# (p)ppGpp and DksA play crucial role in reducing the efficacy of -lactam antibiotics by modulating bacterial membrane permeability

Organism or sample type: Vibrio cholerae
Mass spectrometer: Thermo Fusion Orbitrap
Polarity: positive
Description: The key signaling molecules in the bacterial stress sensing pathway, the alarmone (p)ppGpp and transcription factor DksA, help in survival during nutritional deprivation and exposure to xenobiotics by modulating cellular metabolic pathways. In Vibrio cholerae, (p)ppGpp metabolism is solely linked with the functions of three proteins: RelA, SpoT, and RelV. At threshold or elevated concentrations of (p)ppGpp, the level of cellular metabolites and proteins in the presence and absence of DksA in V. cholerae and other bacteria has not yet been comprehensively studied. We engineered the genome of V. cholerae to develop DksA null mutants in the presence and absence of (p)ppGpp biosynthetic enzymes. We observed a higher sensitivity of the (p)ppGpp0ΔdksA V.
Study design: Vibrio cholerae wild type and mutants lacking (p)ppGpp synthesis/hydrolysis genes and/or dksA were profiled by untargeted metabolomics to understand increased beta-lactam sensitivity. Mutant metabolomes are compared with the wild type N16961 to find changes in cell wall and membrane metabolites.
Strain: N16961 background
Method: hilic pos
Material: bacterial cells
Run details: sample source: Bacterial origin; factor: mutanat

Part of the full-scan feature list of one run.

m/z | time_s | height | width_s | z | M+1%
362.9740 | 243 | 6.2e3 | 94 | - | -
823.7059 | 243 | 5.9e3 | 19 | - | -
197.8733 | 243 | 5.6e3 | 43 | - | -
226.1802 | 243 | 5.4e3 | 51 | - | -
548.5065 | 243 | 5.2e3 | 28 | - | -
123.0918 | 243 | 5.2e3 | 55 | - | -
350.9524 | 243 | 5.0e3 | 7 | - | -
142.0350 | 243 | 4.5e3 | 28 | - | -
257.2475 | 243 | 4.5e3 | 9 | - | -
380.6725 | 245 | 1.4e4 | 117 | - | -
864.5282 | 245 | 1.2e4 | 83 | - | -
880.5021 | 245 | 1.1e4 | 43 | - | -
882.4994 | 245 | 9.2e3 | 51 | - | -
251.2047 | 245 | 8.2e3 | 308 | - | -
878.5048 | 245 | 6.7e3 | 60 | - | -
277.0198 | 245 | 6.3e3 | 11 | - | -
212.0545 | 245 | 5.4e3 | 14 | - | -
813.7196 | 245 | 5.1e3 | 21 | - | -
399.2507 | 245 | 4.6e3 | 23 | - | -
764.3492 | 245 | 4.5e3 | 25 | - | -
484.2542 | 247 | 4.5e4 | 188 | - | -
838.6434 | 247 | 1.5e4 | 67 | - | -
493.6037 | 247 | 7.0e3 | 27 | - | -
890.4129 | 247 | 6.4e3 | 51 | - | -
151.0965 | 247 | 6.0e3 | 53 | - | -
910.3814 | 247 | 5.2e3 | 82 | - | -
645.4632 | 247 | 5.1e3 | 19 | - | -
606.2913 | 247 | 4.5e3 | 28 | - | -
141.9129 | 247 | 4.4e3 | 21 | - | -
334.6934 | 249 | 3.4e4 | 165 | - | -
338.6880 | 249 | 3.2e4 | 124 | - | -
259.1653 | 249 | 2.0e4 | 12 | - | -
446.2386 | 249 | 1.6e4 | 129 | - | -
859.5729 | 249 | 1.2e4 | 46 | - | -
824.6664 | 249 | 1.1e4 | 30 | - | -
826.6637 | 249 | 1.0e4 | 64 | - | -
836.6461 | 249 | 9.9e3 | 25 | - | -
842.6377 | 249 | 9.3e3 | 85 | - | -
889.4519 | 249 | 8.1e3 | 58 | - | -
297.1211 | 249 | 7.6e3 | 7 | - | -
903.4286 | 249 | 7.3e3 | 78 | - | -
511.5750 | 249 | 7.2e3 | 57 | - | -
873.4781 | 249 | 6.9e3 | 32 | - | -
598.4178 | 249 | 6.8e3 | 16 | - | -
850.5514 | 249 | 6.6e3 | 50 | - | -
479.6270 | 249 | 6.5e3 | 51 | - | -
600.4723 | 249 | 5.9e3 | 23 | - | -
752.9286 | 249 | 5.7e3 | 12 | - | -
436.6340 | 249 | 5.0e3 | 44 | - | -
909.3448 | 249 | 4.7e3 | 9 | - | -
855.5790 | 249 | 4.6e3 | 19 | - | -
976.1281 | 249 | 4.6e3 | 12 | - | -
248.1857 | 249 | 4.6e3 | 21 | - | -
573.5284 | 249 | 4.4e3 | 11 | - | -
585.5075 | 249 | 4.3e3 | 19 | - | -
555.5570 | 249 | 4.2e3 | 16 | - | -
320.7167 | 251 | 3.7e4 | 122 | - | -
680.4803 | 251 | 3.3e4 | 188 | - | -
123.0792 | 251 | 3.2e4 | 236 | - | -
410.6234 | 251 | 3.0e4 | 114 | - | -
840.6406 | 251 | 1.3e4 | 66 | - | -
866.5253 | 251 | 1.3e4 | 57 | - | -
345.7385 | 251 | 1.2e4 | 51 | - | -
495.6010 | 251 | 1.1e4 | 60 | - | -
419.6711 | 251 | 8.6e3 | 60 | - | -
273.8031 | 251 | 7.6e3 | 145 | - | -
892.4102 | 251 | 7.1e3 | 46 | - | -
922.3608 | 251 | 7.0e3 | 60 | - | -
932.2714 | 251 | 6.3e3 | 19 | - | -
427.3784 | 251 | 5.8e3 | 80 | - | -
587.5049 | 251 | 5.3e3 | 28 | - | -
926.3552 | 251 | 5.1e3 | 11 | - | -
200.1839 | 251 | 5.1e3 | 44 | - | -
481.6245 | 251 | 4.7e3 | 16 | - | -
553.5594 | 251 | 4.7e3 | 11 | - | -
101.0962 | 251 | 4.4e3 | 14 | - | -
943.2911 | 251 | 4.4e3 | 19 | - | -
121.0860 | 252 | 4.4e4 | 175 | - | -
291.2166 | 252 | 4.1e4 | 347 | - | -
412.6207 | 252 | 2.7e4 | 110 | - | -
367.2381 | 252 | 2.7e4 | 186 | - | -
82.0527 | 252 | 1.7e4 | 128 | - | -
363.7098 | 252 | 1.6e4 | 55 | - | -
437.6424 | 252 | 1.2e4 | 51 | - | -
282.2217 | 252 | 1.1e4 | 250 | - | -
334.3034 | 252 | 9.1e3 | 89 | - | -
868.5224 | 252 | 8.2e3 | 58 | - | -
929.3136 | 252 | 7.3e3 | 53 | - | -
215.8447 | 252 | 6.4e3 | 48 | - | -
860.5339 | 252 | 5.7e3 | 18 | - | -
273.1672 | 252 | 5.3e3 | 50 | - | -
192.1747 | 252 | 5.2e3 | 25 | - | -
550.6287 | 252 | 4.7e3 | 43 | - | -
297.0582 | 254 | 2.3e4 | 121 | - | -
347.7357 | 254 | 1.5e4 | 53 | - | -
252.1887 | 254 | 1.4e4 | 186 | - | -
421.6683 | 254 | 1.1e4 | 53 | - | -
885.4573 | 254 | 1.1e4 | 51 | - | -
908.3840 | 254 | 1.1e4 | 39 | - | -
887.4548 | 254 | 1.0e4 | 78 | - | -
862.5309 | 254 | 9.7e3 | 25 | - | -
349.7332 | 254 | 8.0e3 | 46 | - | -
170.0964 | 254 | 8.0e3 | 189 | - | -
848.5541 | 254 | 7.3e3 | 82 | - | -
869.4836 | 254 | 6.9e3 | 53 | - | -
871.4807 | 254 | 6.3e3 | 74 | - | -
829.6219 | 254 | 5.8e3 | 73 | - | -
248.0972 | 254 | 5.2e3 | 28 | - | -
430.2437 | 256 | 1.2e4 | 117 | - | -
883.4601 | 256 | 9.3e3 | 34 | - | -
847.5931 | 256 | 9.0e3 | 131 | - | -
435.6452 | 256 | 8.2e3 | 71 | - | -
899.4342 | 256 | 7.0e3 | 32 | - | -
924.3580 | 256 | 6.0e3 | 37 | - | -
797.7452 | 256 | 5.9e3 | 18 | - | -
950.2431 | 256 | 5.9e3 | 9 | - | -
846.5567 | 256 | 5.6e3 | 43 | - | -
894.4072 | 256 | 5.4e3 | 35 | - | -
405.6944 | 256 | 5.4e3 | 43 | - | -
382.6699 | 256 | 4.8e3 | 21 | - | -
407.6919 | 256 | 4.3e3 | 12 | - | -
888.4157 | 256 | 4.2e3 | 21 | - | -
244.0929 | 258 | 2.3e4 | 19 | - | -
536.1655 | 258 | 1.6e4 | 342 | - | -
456.6026 | 258 | 9.9e3 | 57 | - | -
513.5723 | 258 | 8.7e3 | 101 | - | -
439.6398 | 258 | 8.6e3 | 71 | - | -
571.5308 | 258 | 8.1e3 | 89 | - | -
357.2403 | 258 | 7.0e3 | 154 | - | -
905.4259 | 258 | 6.4e3 | 41 | - | -
865.5648 | 258 | 5.7e3 | 28 | - | -
818.6745 | 258 | 5.3e3 | 14 | - | -
343.2246 | 258 | 4.4e3 | 16 | - | -
188.0684 | 259 | 9.3e3 | 7 | - | -
282.0487 | 259 | 9.1e3 | 19 | - | -
906.3869 | 259 | 9.1e3 | 50 | - | -
118.1227 | 259 | 7.3e3 | 90 | - | -
220.9016 | 259 | 7.2e3 | 113 | - | -
622.4393 | 259 | 6.7e3 | 19 | - | -
904.3897 | 259 | 6.5e3 | 53 | - | -
409.2716 | 259 | 6.3e3 | 82 | - | -
310.2225 | 259 | 4.8e3 | 28 | - | -
113.0598 | 259 | 4.5e3 | 14 | - | -
88.0758 | 261 | 3.2e4 | 346 | - | -
454.6994 | 261 | 9.1e3 | 19 | - | -
664.4574 | 261 | 8.1e3 | 120 | - | -
502.2437 | 261 | 7.8e3 | 67 | - | -
722.5095 | 261 | 7.4e3 | 71 | - | -
326.8369 | 261 | 6.9e3 | 16 | - | -
148.0969 | 261 | 5.6e3 | 7 | - | -
196.9524 | 261 | 5.3e3 | 19 | - | -
276.1960 | 261 | 5.2e3 | 14 | - | -
511.1943 | 261 | 4.7e3 | 46 | - | -
806.6952 | 261 | 4.7e3 | 28 | - | -
403.1109 | 261 | 4.6e3 | 16 | - | -
844.6350 | 261 | 4.6e3 | 28 | - | -
286.2378 | 261 | 4.2e3 | 32 | - | -
178.9717 | 263 | 2.1e4 | 14 | - | -
94.0653 | 263 | 2.0e4 | 360 | - | -
364.7929 | 263 | 1.8e4 | 16 | - | -
270.8756 | 263 | 1.5e4 | 18 | - | -
292.8576 | 263 | 1.4e4 | 19 | - | -
274.8863 | 263 | 1.1e4 | 16 | - | -
572.6140 | 263 | 9.4e3 | 12 | - | -
448.2543 | 263 | 8.6e3 | 174 | - | -
590.5854 | 263 | 8.3e3 | 19 | - | -
348.8189 | 263 | 7.2e3 | 9 | - | -
514.6553 | 263 | 6.9e3 | 14 | - | -
285.0944 | 263 | 6.5e3 | 11 | - | -
920.3639 | 263 | 5.9e3 | 34 | - | -
574.6114 | 263 | 5.6e3 | 16 | - | -
530.6293 | 263 | 5.4e3 | 12 | - | -
867.4861 | 263 | 5.4e3 | 43 | - | -
134.0635 | 263 | 5.3e3 | 83 | - | -
760.2202 | 263 | 4.6e3 | 39 | - | -
232.9015 | 265 | 4.3e4 | 16 | - | -
690.5072 | 265 | 4.3e4 | 11 | 1 | 45
247.0938 | 265 | 4.0e4 | 73 | - | -
306.8342 | 265 | 3.2e4 | 19 | - | -
216.9276 | 265 | 3.0e4 | 16 | - | -
738.5280 | 265 | 3.0e4 | 7 | - | -
716.5227 | 265 | 2.4e4 | 11 | 1 | 51
202.1438 | 265 | 2.2e4 | 27 | - | -
688.4913 | 265 | 2.2e4 | 7 | 1 | 37
308.8317 | 265 | 2.0e4 | 16 | - | -
380.7668 | 265 | 1.8e4 | 14 | - | -
252.9043 | 265 | 1.6e4 | 16 | - | -
366.7902 | 265 | 1.4e4 | 18 | - | -
845.5960 | 265 | 1.1e4 | 73 | - | -
588.5878 | 265 | 1.0e4 | 19 | - | -
334.9542 | 265 | 9.7e3 | 9 | - | -
225.1961 | 265 | 9.7e3 | 183 | - | -
388.8841 | 265 | 9.7e3 | 9 | - | -
440.7229 | 265 | 9.6e3 | 16 | - | -
196.9438 | 265 | 9.5e3 | 16 | - | -
350.9282 | 265 | 9.2e3 | 7 | - | -
198.0073 | 265 | 8.5e3 | 12 | - | -
158.0965 | 265 | 7.8e3 | 222 | - | -
525.2808 | 265 | 7.5e3 | 55 | - | -
438.7255 | 265 | 7.3e3 | 19 | - | -
458.6943 | 265 | 7.0e3 | 14 | - | -
328.8342 | 265 | 7.0e3 | 11 | - | -
306.2639 | 265 | 7.0e3 | 76 | - | -
913.3393 | 265 | 6.7e3 | 37 | - | -
372.9102 | 265 | 6.6e3 | 9 | - | -
258.1701 | 265 | 6.2e3 | 30 | - | -
934.2692 | 265 | 5.2e3 | 32 | - | -
442.7201 | 265 | 5.2e3 | 12 | - | -
606.5596 | 265 | 5.1e3 | 21 | - | -
200.9537 | 265 | 5.0e3 | 12 | - | -
925.3190 | 265 | 4.8e3 | 27 | - | -
268.8782 | 267 | 2.9e4 | 18 | - | -
290.8602 | 267 | 2.5e4 | 18 | - | -
157.1224 | 267 | 1.9e4 | 303 | - | -
382.7642 | 267 | 1.3e4 | 19 | - | -
456.6968 | 267 | 9.9e3 | 21 | - | -
372.2495 | 267 | 8.3e3 | 16 | - | -
350.8163 | 267 | 7.9e3 | 16 | - | -
451.1731 | 267 | 5.9e3 | 30 | - | -
333.8531 | 267 | 5.9e3 | 14 | - | -
682.4877 | 267 | 5.8e3 | 43 | - | -
911.3422 | 267 | 4.8e3 | 32 | - | -
931.3105 | 267 | 4.8e3 | 9 | - | -
115.0503 | 267 | 4.7e3 | 18 | - | -
592.5828 | 267 | 4.7e3 | 12 | - | -
524.3068 | 267 | 4.5e3 | 39 | - | -
269.2112 | 267 | 4.5e3 | 34 | - | -
422.7514 | 267 | 4.3e3 | 14 | - | -
402.2124 | 268 | 2.4e4 | 11 | - | -
234.8997 | 268 | 1.2e4 | 14 | - | -
927.3161 | 268 | 7.6e3 | 46 | - | -
701.4095 | 268 | 6.9e3 | 156 | - | -
136.1050 | 268 | 6.3e3 | 50 | - | -
526.4315 | 268 | 5.6e3 | 58 | - | -
839.2888 | 268 | 5.5e3 | 30 | - | -
231.1340 | 270 | 2.6e4 | 9 | - | -
269.0899 | 270 | 1.9e4 | 9 | - | -
817.7140 | 270 | 1.8e4 | 62 | - | -
315.2391 | 270 | 1.7e4 | 11 | - | -
289.1871 | 270 | 1.6e4 | 7 | - | -
721.5070 | 270 | 1.5e4 | 41 | - | -
178.1339 | 270 | 1.0e4 | 7 | - | -
857.5756 | 270 | 1.0e4 | 55 | - | -
884.4966 | 270 | 9.1e3 | 53 | - | -
792.7903 | 270 | 7.4e3 | 78 | - | -
424.7488 | 270 | 7.2e3 | 14 | - | -
467.1679 | 270 | 5.6e3 | 12 | - | -
823.7051 | 270 | 5.1e3 | 11 | - | -
532.4396 | 270 | 5.1e3 | 30 | - | -
819.7114 | 272 | 1.4e4 | 80 | - | -
170.8544 | 272 | 1.2e4 | 117 | - | -
861.5700 | 272 | 1.2e4 | 44 | - | -
280.0967 | 272 | 1.1e4 | 80 | - | -
863.5671 | 272 | 9.3e3 | 67 | - | -
116.0529 | 272 | 9.1e3 | 101 | - | -
834.6491 | 272 | 5.5e3 | 39 | - | -
827.6249 | 272 | 5.5e3 | 32 | - | -
849.5903 | 272 | 5.4e3 | 51 | - | -
663.4537 | 274 | 1.6e4 | 151 | - | -
466.5847 | 274 | 1.5e4 | 55 | - | -
474.5740 | 274 | 7.2e3 | 114 | - | -
298.0969 | 274 | 6.0e3 | 83 | - | -
491.2682 | 274 | 5.1e3 | 57 | - | -
538.1625 | 274 | 5.0e3 | 18 | - | -
137.1074 | 274 | 4.6e3 | 18 | - | -
990.1042 | 274 | 4.3e3 | 16 | - | -
481.6239 | 274 | 4.2e3 | 16 | - | -
241.9981 | 275 | 6.6e3 | 30 | - | -
484.5559 | 277 | 2.0e4 | 74 | - | -
392.6520 | 277 | 1.9e4 | 112 | - | -
560.4858 | 277 | 1.3e4 | 27 | - | -
423.6657 | 277 | 8.4e3 | 62 | - | -
359.9835 | 277 | 7.7e3 | 105 | - | -
306.2721 | 277 | 4.6e3 | 44 | - | -
239.1060 | 279 | 4.4e4 | 19 | 1 | 12
180.1019 | 279 | 2.3e4 | 21 | - | -
277.0619 | 279 | 2.2e4 | 18 | - | -
486.5532 | 279 | 2.2e4 | 76 | - | -
408.6261 | 279 | 1.7e4 | 117 | - | -
618.4444 | 279 | 1.4e4 | 30 | - | -
482.5587 | 279 | 8.7e3 | 117 | - | -
480.2805 | 279 | 8.0e3 | 191 | - | -
109.0761 | 279 | 7.9e3 | 253 | - | -
690.3795 | 279 | 7.4e3 | 16 | - | -
696.3715 | 279 | 6.8e3 | 21 | - | -
124.0870 | 279 | 5.9e3 | 83 | - | -
382.6700 | 279 | 5.8e3 | 62 | - | -
553.5595 | 279 | 5.6e3 | 11 | - | -
482.4053 | 279 | 5.4e3 | 34 | - | -
511.1943 | 279 | 4.7e3 | 32 | - | -
268.8314 | 279 | 4.3e3 | 16 | - | -
188.8252 | 281 | 1.6e4 | 124 | - | -
260.0531 | 281 | 1.5e4 | 19 | - | -
247.2169 | 281 | 1.2e4 | 9 | - | -
616.4473 | 281 | 1.1e4 | 25 | - | -
602.4705 | 281 | 9.8e3 | 85 | - | -
315.0178 | 281 | 9.7e3 | 14 | - | -
634.4185 | 281 | 8.5e3 | 99 | - | -
204.0867 | 281 | 8.5e3 | 25 | - | -
569.5335 | 281 | 8.0e3 | 51 | - | -
333.9857 | 281 | 6.7e3 | 14 | - | -
606.4652 | 281 | 6.4e3 | 7 | - | -
632.4213 | 281 | 6.2e3 | 23 | - | -
389.0951 | 281 | 5.4e3 | 152 | - | -
347.3159 | 281 | 4.7e3 | 23 | - | -
127.1230 | 281 | 4.5e3 | 18 | - | -
207.1591 | 281 | 4.4e3 | 25 | - | -
218.1540 | 281 | 4.3e3 | 11 | - | -
186.8283 | 282 | 2.5e4 | 126 | - | -
116.8910 | 282 | 1.6e4 | 170 | - | -
188.0706 | 282 | 1.5e4 | 23 | - | -
259.1653 | 282 | 1.3e4 | 14 | - | -
398.6440 | 282 | 1.2e4 | 115 | - | -
488.5506 | 282 | 1.2e4 | 57 | - | -
558.4885 | 282 | 1.2e4 | 25 | - | -
694.3741 | 282 | 1.1e4 | 21 | - | -
562.4831 | 282 | 1.1e4 | 87 | - | -
678.4001 | 282 | 7.3e3 | 25 | - | -
266.7531 | 282 | 7.0e3 | 101 | - | -
192.0398 | 282 | 5.5e3 | 14 | - | -
708.3507 | 282 | 5.3e3 | 19 | - | -
222.0973 | 282 | 4.5e3 | 14 | - | -
136.1122 | 284 | 4.6e4 | 11 | - | -
333.3000 | 284 | 3.5e4 | 346 | - | -
205.0972 | 284 | 3.5e4 | 21 | 1 | 15
175.0017 | 284 | 7.7e3 | 46 | - | -
305.3033 | 284 | 6.4e3 | 27 | - | -
485.3336 | 284 | 6.3e3 | 11 | - | -
636.4157 | 284 | 6.0e3 | 110 | - | -
244.0792 | 284 | 5.4e3 | 14 | - | -
752.3330 | 284 | 5.3e3 | 14 | - | -
338.3419 | 284 | 4.9e3 | 60 | - | -
323.0388 | 286 | 1.4e4 | 7 | - | -
285.0831 | 286 | 1.2e4 | 9 | - | -
101.0598 | 286 | 1.1e4 | 307 | - | -
309.2273 | 286 | 1.1e4 | 193 | - | -
208.0137 | 286 | 1.1e4 | 21 | - | -
215.1254 | 286 | 1.0e4 | 103 | - | -
115.0754 | 286 | 8.1e3 | 223 | - | -
600.4726 | 286 | 7.0e3 | 37 | - | -
676.4030 | 286 | 6.7e3 | 66 | - | -
674.4057 | 286 | 6.1e3 | 34 | - | -
248.0972 | 286 | 5.3e3 | 12 | - | -
81.0449 | 286 | 5.3e3 | 23 | - | -
524.5435 | 286 | 4.5e3 | 16 | - | -
532.5324 | 286 | 4.2e3 | 12 | - | -
438.3792 | 286 | 4.2e3 | 11 | - | -
756.9229 | 288 | 2.3e4 | 11 | - | -
775.8552 | 288 | 2.3e4 | 11 | - | -
777.8525 | 288 | 2.1e4 | 11 | - | -
754.9258 | 288 | 2.0e4 | 11 | - | -
773.8581 | 288 | 1.8e4 | 14 | - | -
752.9286 | 288 | 1.8e4 | 12 | - | -
159.0917 | 288 | 1.8e4 | 23 | - | -
803.7371 | 288 | 1.4e4 | 66 | - | -
780.8107 | 288 | 1.2e4 | 23 | - | -
782.8075 | 288 | 1.2e4 | 30 | - | -
800.7789 | 288 | 1.2e4 | 83 | - | -
799.7429 | 288 | 1.1e4 | 73 | - | -
759.8814 | 288 | 1.0e4 | 18 | - | -
821.7084 | 288 | 1.0e4 | 37 | - | -
778.8134 | 288 | 1.0e4 | 27 | - | -
758.9198 | 288 | 1.0e4 | 11 | - | -
779.8495 | 288 | 9.8e3 | 23 | - | -
153.0407 | 288 | 8.4e3 | 9 | - | -
771.8607 | 288 | 7.7e3 | 12 | - | -
150.0065 | 288 | 6.9e3 | 32 | - | -
797.7455 | 288 | 6.1e3 | 16 | - | -
187.1264 | 288 | 5.8e3 | 236 | - | -
273.1672 | 288 | 5.8e3 | 78 | - | -
974.1302 | 288 | 5.6e3 | 50 | - | -
438.6312 | 288 | 5.6e3 | 23 | - | -
243.0603 | 290 | 1.2e4 | 19 | - | -
162.0761 | 290 | 1.0e4 | 11 | - | -
490.5480 | 290 | 7.0e3 | 78 | - | -
693.7151 | 290 | 6.3e3 | 14 | - | -
157.0761 | 290 | 4.5e3 | 14 | - | -
395.9875 | 291 | 3.6e4 | 16 | - | -
482.3353 | 291 | 2.6e4 | 7 | - | -
285.0960 | 291 | 1.2e4 | 18 | - | -
603.8085 | 291 | 1.0e4 | 14 | - | -
677.7409 | 291 | 9.1e3 | 14 | - | -
679.7382 | 291 | 8.1e3 | 14 | - | -
567.1908 | 291 | 6.8e3 | 11 | - | -
751.6733 | 291 | 5.8e3 | 12 | - | -
813.7198 | 291 | 5.7e3 | 21 | - | -
221.1384 | 291 | 4.4e3 | 16 | - | -
434.3127 | 293 | 2.9e4 | 39 | - | -
433.9435 | 293 | 2.8e4 | 16 | - | -
380.0136 | 293 | 2.1e4 | 16 | - | -
527.8787 | 293 | 1.6e4 | 18 | - | -
282.0833 | 293 | 9.4e3 | 14 | - | -
417.9695 | 293 | 8.3e3 | 16 | - | -
300.0939 | 293 | 7.4e3 | 11 | - | -
621.7798 | 293 | 7.3e3 | 16 | - | -
695.7122 | 293 | 6.2e3 | 12 | - | -
288.0939 | 293 | 5.0e3 | 11 | - | -
455.9436 | 293 | 4.6e3 | 11 | - | -
738.5281 | 295 | 3.2e4 | 18 | 1 | 48
304.2999 | 295 | 2.9e4 | 30 | - | -
